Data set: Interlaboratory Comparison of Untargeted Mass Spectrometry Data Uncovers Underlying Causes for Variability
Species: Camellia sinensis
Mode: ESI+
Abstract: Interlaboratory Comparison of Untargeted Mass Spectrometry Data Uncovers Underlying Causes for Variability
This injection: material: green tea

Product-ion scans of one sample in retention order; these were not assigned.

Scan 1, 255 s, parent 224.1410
79.0538 7
93.0694 30
97.9684 9
101.9505 17
121.0654 32
141.9600 6
142.9769 4
165.0555 100
166.0592 10
167.0563 5

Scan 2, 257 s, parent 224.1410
79.0543 6
93.0702 31
97.9686 9
101.9509 11
119.0491 4
121.0658 22
137.9635 4
141.9597 8
165.0554 100
166.0590 7

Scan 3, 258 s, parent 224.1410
60.0801 6
79.0553 8
93.0703 30
97.9687 8
101.9497 15
119.0490 8
121.0647 25
141.9604 5
165.0553 100
166.0594 7

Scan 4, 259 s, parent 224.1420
79.0554 6
93.0698 23
97.9694 12
101.9494 20
119.0509 7
121.0655 27
141.9587 7
165.0547 100
166.0583 7
167.0699 5

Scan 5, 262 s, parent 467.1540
131.0495 63
132.0532 7
163.0393 100
164.0427 13
287.0917 16
288.0939 4
319.0814 44
320.0828 9

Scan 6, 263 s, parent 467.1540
131.0508 63
132.0534 7
163.0397 100
164.0432 11
287.0972 10
288.0967 4
319.0818 45
320.0821 12
321.0562 9
402.1151 4

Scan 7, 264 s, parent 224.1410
58.0642 4
79.0551 7
93.0706 36
97.9685 10
101.9503 19
119.0505 5
121.0655 24
137.9661 5
165.0553 100
166.0579 10

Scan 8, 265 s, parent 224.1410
79.0542 6
93.0703 31
97.9687 8
101.9508 16
119.0495 5
121.0654 27
137.9649 4
142.9773 4
165.0547 100
166.0589 8

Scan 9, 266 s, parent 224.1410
58.0650 4
79.0537 8
93.0699 30
97.9687 9
101.9502 18
121.0649 29
137.9641 3
141.9566 4
165.0554 100
166.0597 10

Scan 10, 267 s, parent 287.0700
123.0432 12
139.0407 100
147.0451 17
149.1294 15
165.9119 13
167.1104 13
168.9187 11
216.1437 14
247.0341 13
249.0492 18

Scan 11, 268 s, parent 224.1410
79.0535 9
93.0703 23
97.9670 6
101.9511 13
119.0488 6
121.0660 23
141.9591 4
142.9754 4
165.0551 100
166.0595 11

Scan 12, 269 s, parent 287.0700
123.0487 38
139.0388 100
147.0499 42
149.0893 25
165.0525 24
229.1318 42
245.1085 27
249.0437 58
249.8739 24
257.1280 42

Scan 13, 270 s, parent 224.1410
79.0549 11
93.0706 31
97.9686 12
101.9507 18
119.0481 4
121.0647 40
137.9660 5
141.9580 7
165.0548 100
166.0590 11

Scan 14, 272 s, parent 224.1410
58.0651 5
79.0556 10
93.0697 29
97.9684 10
101.9500 14
119.0501 5
121.0651 28
142.9788 5
165.0549 100
166.0588 7

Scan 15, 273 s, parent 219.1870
119.0493 7
136.9305 15
163.0373 6
178.1209 8
203.1430 100
204.1466 15

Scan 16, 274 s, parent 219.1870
119.0497 7
121.1000 6
136.9320 20
161.1334 4
178.1229 8
203.1436 100
204.1453 15

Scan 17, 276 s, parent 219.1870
92.0504 9
119.0499 22
121.1009 8
134.9583 7
135.0432 13
136.9315 69
163.0447 7
178.1223 25
203.1433 100
204.1495 10

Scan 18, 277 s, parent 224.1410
79.0543 6
93.0703 35
97.9704 6
101.9510 16
119.0527 4
121.0647 24
137.9658 4
141.9592 7
165.0552 100
166.0589 8

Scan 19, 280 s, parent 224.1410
79.0545 9
93.0703 35
97.9692 7
101.9494 15
121.0655 30
163.1502 8
165.0553 100
166.0594 14
180.1750 14
208.1707 17

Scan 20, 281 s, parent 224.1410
93.0703 35
97.9693 7
101.9504 17
119.0485 6
121.0649 33
163.1468 8
165.0551 100
166.0595 10
180.1758 10
208.1702 10

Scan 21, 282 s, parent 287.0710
123.0462 34
139.0384 65
159.0807 34
163.0744 85
177.0606 27
210.0929 100
231.0612 32
249.0430 36
249.0565 50
264.0890 27

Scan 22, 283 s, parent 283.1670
163.0722 2
177.0888 100
178.0909 11
207.0991 23
208.1014 3
253.1409 3

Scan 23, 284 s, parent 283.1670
163.0732 3
177.0885 100
178.0908 10
207.0989 25
253.1431 3

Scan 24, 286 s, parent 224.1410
58.0658 6
79.0544 5
93.0701 42
97.9692 6
101.9507 22
121.0649 36
122.0696 6
141.9584 8
165.0548 100
166.0586 10

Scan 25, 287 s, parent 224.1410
58.0649 4
79.0546 8
91.0552 4
93.0711 28
97.9684 6
101.9500 18
121.0651 29
141.9346 4
165.0544 100
166.0580 10

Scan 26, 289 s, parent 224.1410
79.0547 6
91.0556 4
93.0694 32
97.9686 6
101.9506 21
121.0650 31
137.9654 4
141.9587 4
165.0553 100
166.0575 8

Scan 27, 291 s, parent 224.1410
60.0792 5
79.0555 9
93.0699 31
97.9682 4
101.9498 17
119.0514 6
121.0653 32
138.9711 5
165.0549 100
166.0606 7

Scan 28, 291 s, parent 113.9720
58.0648 39
72.9365 8
72.9959 18
74.1043 17
76.9345 6
77.0383 100
86.1216 7
100.9838 16

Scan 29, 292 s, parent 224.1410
79.0547 7
91.0560 5
93.0696 32
97.9688 6
101.9504 20
119.0521 5
121.0659 25
165.0553 100
166.0586 11
182.9600 5

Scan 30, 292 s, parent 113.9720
58.0664 100
70.0665 14
72.9389 9
72.9977 8
77.0290 6
77.0386 46
77.0481 8
88.0247 16
89.0366 12
91.9983 9

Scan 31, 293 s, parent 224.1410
58.0656 6
79.0549 13
91.0542 6
93.0700 32
97.9689 7
101.9510 18
121.0653 29
141.9611 5
165.0553 100
166.0619 13

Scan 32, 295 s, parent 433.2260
111.0449 6
155.0711 100
156.0740 8
173.0814 24
199.0935 3
217.1073 30
261.1326 6
345.1529 6
389.1810 27
390.1838 6

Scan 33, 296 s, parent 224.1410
58.0660 3
79.0542 9
91.0546 4
93.0708 34
97.9683 6
101.9505 14
119.0513 4
121.0643 23
165.0551 100
166.0590 12

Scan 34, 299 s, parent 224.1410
79.0565 6
91.0538 4
93.0704 29
101.9500 21
119.0504 4
121.0653 28
137.9635 4
141.9345 5
165.0548 100
166.0605 9

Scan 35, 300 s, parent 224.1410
79.0540 6
93.0699 42
94.0720 6
97.9694 7
101.9501 21
121.0660 34
141.9365 4
142.9767 4
165.0550 100
166.0572 11

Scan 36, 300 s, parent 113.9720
58.0640 11
59.0734 14
63.0224 7
77.0405 100
83.0613 7
90.9982 25
92.0011 7
92.0393 10
95.0457 16
113.9721 8

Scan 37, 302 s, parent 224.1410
60.0801 4
79.0546 5
93.0705 29
97.9692 7
101.9514 14
121.0656 21
122.0692 5
165.0554 100
166.0591 8
182.9593 4

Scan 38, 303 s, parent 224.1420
58.0648 3
79.0544 7
91.0552 4
93.0703 25
97.9692 6
101.9502 20
121.0650 29
142.9752 6
165.0553 100
166.0598 10

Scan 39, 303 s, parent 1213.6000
159.1176 30
339.0903 32
421.0854 32
453.3388 25
478.5439 24
655.1658 100
656.1640 46
785.0949 25
1115.2906 45
1119.4530 27

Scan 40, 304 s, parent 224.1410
79.0537 6
93.0701 34
94.0730 4
97.9703 7
101.9509 20
119.0493 7
121.0662 32
165.0546 100
166.0559 9
182.9663 4

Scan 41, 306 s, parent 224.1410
58.0646 3
79.0533 7
93.0697 31
97.9673 4
101.9503 20
119.0501 4
121.0655 21
141.9576 3
165.0553 100
166.0576 8

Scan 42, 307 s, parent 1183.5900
157.0402 22
444.1906 22
501.2474 28
573.3278 23
625.1606 100
703.3635 23
969.4204 34
982.5757 23
1089.4607 38
1176.3297 28

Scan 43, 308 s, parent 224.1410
79.0553 9
93.0697 39
94.0733 6
97.9690 7
99.9696 4
101.9503 17
119.0500 6
121.0651 33
165.0550 100
166.0589 11

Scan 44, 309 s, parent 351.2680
103.0763 32
133.1029 21
147.1181 45
161.1317 71
214.9444 22
233.2127 22
241.1929 51
254.8585 30
259.2073 100
333.1970 19

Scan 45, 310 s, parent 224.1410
79.0552 8
93.0711 31
94.0737 4
97.9684 4
101.9509 19
119.0518 5
121.0647 28
165.0550 100
166.0591 9
187.1275 4

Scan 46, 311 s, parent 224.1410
79.0539 8
93.0698 34
101.9504 20
121.0651 25
137.9670 5
165.0554 100
166.0585 9
182.1258 9
186.1314 7
187.1310 66

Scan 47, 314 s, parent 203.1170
113.9613 29
115.9630 37
121.0427 100
122.9636 55
124.9649 39
135.0311 28
147.0807 66
163.1101 34
165.1256 28
165.9950 36

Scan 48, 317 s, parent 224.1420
58.0661 4
79.0552 6
93.0705 38
101.9498 16
120.0539 4
121.0651 33
137.9669 4
138.9715 5
165.0549 100
166.0587 8

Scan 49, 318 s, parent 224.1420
58.0643 5
60.0816 4
79.0548 13
93.0705 34
101.9496 20
119.0484 4
121.0647 29
165.0555 100
166.0596 4
175.1483 3

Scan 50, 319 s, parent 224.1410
79.0534 6
91.0543 4
93.0704 29
97.9697 4
101.9495 11
119.0506 4
121.0661 25
122.0699 4
165.0553 100
166.0599 6

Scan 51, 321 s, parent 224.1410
60.0818 4
79.0544 7
93.0700 34
94.0750 4
95.0863 5
101.9502 16
119.0519 4
121.0658 24
165.0555 100
166.0579 16

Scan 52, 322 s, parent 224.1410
79.0558 4
93.0698 28
95.0864 4
101.9497 14
109.1003 3
119.0506 5
121.0652 34
141.9378 4
165.0553 100
166.0592 9

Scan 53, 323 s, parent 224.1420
79.0537 7
93.0698 32
95.0860 4
101.9504 21
121.0656 40
165.0555 100
166.0604 10
175.1478 5
207.0322 20
209.0336 7

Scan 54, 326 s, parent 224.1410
79.0555 7
91.0546 6
93.0694 38
101.9510 17
119.0484 3
121.0656 36
122.0683 4
137.9695 3
165.0548 100
166.0583 16

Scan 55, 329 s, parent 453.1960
111.0447 7
155.0711 100
156.0746 8
193.0497 47
237.0754 62
238.0820 7
281.1022 24
365.1221 18
409.1497 89
410.1520 20

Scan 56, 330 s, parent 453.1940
81.0686 15
155.0736 100
193.0472 34
237.0651 23
237.0786 39
281.1024 26
301.1374 14
409.1504 83
410.1402 12
413.2663 40

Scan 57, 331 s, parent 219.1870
92.0494 8
119.0481 17
133.1021 9
136.9321 77
163.0404 13
178.1240 24
203.1436 100
204.1354 6
204.1518 9
207.0349 6

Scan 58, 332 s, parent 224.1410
61.0400 4
83.0856 12
93.0704 7
100.1127 100
101.1152 8
101.9513 4
121.0655 9
143.1190 34
144.1216 3
165.0549 28

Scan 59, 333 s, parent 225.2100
61.0400 3
83.0857 11
93.0700 4
100.1124 100
101.1156 9
101.9512 3
121.0660 3
143.1188 35
144.1217 3
165.0560 11

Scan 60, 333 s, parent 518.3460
86.0970 6
104.1086 48
135.1201 5
184.0737 100
205.1657 8
271.0930 5
331.0880 6
419.3428 6
500.3072 13
503.3362 5
